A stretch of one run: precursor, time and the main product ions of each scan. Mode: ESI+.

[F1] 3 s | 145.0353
++++, above 60% of base peak	122.0193
++, 5-25%	84.9598,97.0076,121.9662
+, below 5%	102.9705

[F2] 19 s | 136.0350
++++, above 60% of base peak	122.0193
+++, 25-60%	113.0189,136.0349
++, 5-25%	91.0544,97.0076,99.0032

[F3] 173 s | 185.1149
++++, above 60% of base peak	84.9598,185.1149
+++, 25-60%	102.9702,162.0077
++, 5-25%	83.0856,104.8486,120.9808,134.0127,143.9966
+, below 5%	83.8760

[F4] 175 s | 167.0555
++++, above 60% of base peak	84.9598
+++, 25-60%	102.9703
++, 5-25%	120.9808,143.9965,149.0454,167.0557
+, below 5%	125.9643,126.9550,138.9916

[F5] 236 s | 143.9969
++++, above 60% of base peak	122.0193
+++, 25-60%	79.0181,84.9599,88.0233,121.9662
++, 5-25%	56.9652,62.9295,97.0077,102.9703,120.0237,120.9810
+, below 5%	70.0128,97.0283,103.9554

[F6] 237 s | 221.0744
++++, above 60% of base peak	221.0748
++, 5-25%	84.9598,90.9768,156.9698,177.0476
+, below 5%	102.9703,116.0016,206.1302

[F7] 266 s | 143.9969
++++, above 60% of base peak	121.9662,122.0193
+++, 25-60%	79.0181,84.9598,88.0232
++, 5-25%	56.9652,62.9295,97.0076,102.9703,103.9555,120.0236,120.9810
+, below 5%	70.0128,97.0285

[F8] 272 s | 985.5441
++++, above 60% of base peak	520.2355
+++, 25-60%	502.2255
++, 5-25%	466.2034,484.2138,519.2327,521.2391
+, below 5%	467.2053,501.2197

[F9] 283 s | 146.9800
++++, above 60% of base peak	123.9644
+++, 25-60%	124.0150
++, 5-25%	64.9277,105.9536,122.0195,142.0257

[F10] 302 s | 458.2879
++++, above 60% of base peak	458.2862
++, 5-25%	81.9582,104.0709,310.0881,337.2526,384.4105,389.7818,440.3178
+, below 5%	51.9913

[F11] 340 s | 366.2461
++++, above 60% of base peak	88.0757,135.0805
++, 5-25%	314.1379,366.2448
+, below 5%	64.0383

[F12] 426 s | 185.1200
++++, above 60% of base peak	84.9599
+++, 25-60%	102.9703,120.9650,162.0077
++, 5-25%	58.0165,114.9563,115.9642,120.9810,121.9664,132.9669,143.9817,143.9967,180.0184

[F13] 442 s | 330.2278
++++, above 60% of base peak	171.0139
+++, 25-60%	239.1133
++, 5-25%	153.0033,155.0190,223.1181,307.2113
+, below 5%	172.0143

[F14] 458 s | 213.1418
++++, above 60% of base peak	149.9405
+++, 25-60%	131.9299
++, 5-25%	90.9031,130.9585,141.0005,145.0429,148.9435,148.9686,167.9505,172.9565,213.1418
+, below 5%	88.0758,130.9336

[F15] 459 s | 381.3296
++++, above 60% of base peak	381.3297
++, 5-25%	129.0477,145.0430
+, below 5%	64.9777,131.0273,188.0905,304.8030,363.3196

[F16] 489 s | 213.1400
++++, above 60% of base peak	149.9405
+++, 25-60%	213.1416
++, 5-25%	88.0759,90.9033,129.0477,131.9298,145.0428,148.9436,148.9690,167.9510,172.9569,195.1322

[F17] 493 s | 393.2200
++++, above 60% of base peak	329.1771,347.1870
+++, 25-60%	327.1619
++, 5-25%	68.9967,80.9475,307.1338,309.1510,311.1656,325.1451,328.1794

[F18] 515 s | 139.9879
++++, above 60% of base peak	116.9720
++, 5-25%	57.9353,74.0967
+, below 5%	72.9374,98.9613,139.9880

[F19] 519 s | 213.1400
++++, above 60% of base peak	149.9404
+++, 25-60%	131.9299,213.1419
++, 5-25%	88.0758,90.9033,129.0481,145.0430,148.9439,167.9510,195.1314
+, below 5%	172.9567

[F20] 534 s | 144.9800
++++, above 60% of base peak	121.9661
++, 5-25%	62.9295,103.9555
+, below 5%	144.9822

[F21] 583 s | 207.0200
++++, above 60% of base peak	115.9641
+++, 25-60%	133.9747
++, 5-25%	165.9906,184.0015
+, below 5%	116.9721,156.9908

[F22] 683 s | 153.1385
++++, above 60% of base peak	153.1388
++, 5-25%	89.0018,98.0073,101.0106
+, below 5%	86.0652

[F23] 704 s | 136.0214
++++, above 60% of base peak	136.0217
+, below 5%	54.0342,64.9277,69.0451,94.0651,107.0854,108.0810,109.0763,109.1007,111.8980,113.0346

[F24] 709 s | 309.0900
++++, above 60% of base peak	268.0617
++, 5-25%	227.0355,228.0192,229.0145,309.0881
+, below 5%	121.9662,138.9927,186.9930,204.0194,210.0085,245.0462,251.0351,269.0660

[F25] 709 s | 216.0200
++++, above 60% of base peak	80.9480,193.0034
++, 5-25%	90.9767,147.0392,148.9771,157.0262,160.9771,162.9926,164.9911,175.0980,216.0195
+, below 5%	134.0712

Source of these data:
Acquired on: Q Exactive
Study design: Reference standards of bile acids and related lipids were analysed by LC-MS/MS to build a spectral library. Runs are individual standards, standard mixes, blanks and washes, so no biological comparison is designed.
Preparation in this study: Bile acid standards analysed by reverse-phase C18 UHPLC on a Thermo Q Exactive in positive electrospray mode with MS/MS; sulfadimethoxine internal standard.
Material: glycocholic acid
Run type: standard
Method: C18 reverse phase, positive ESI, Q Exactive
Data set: ONR Primary Bile acids
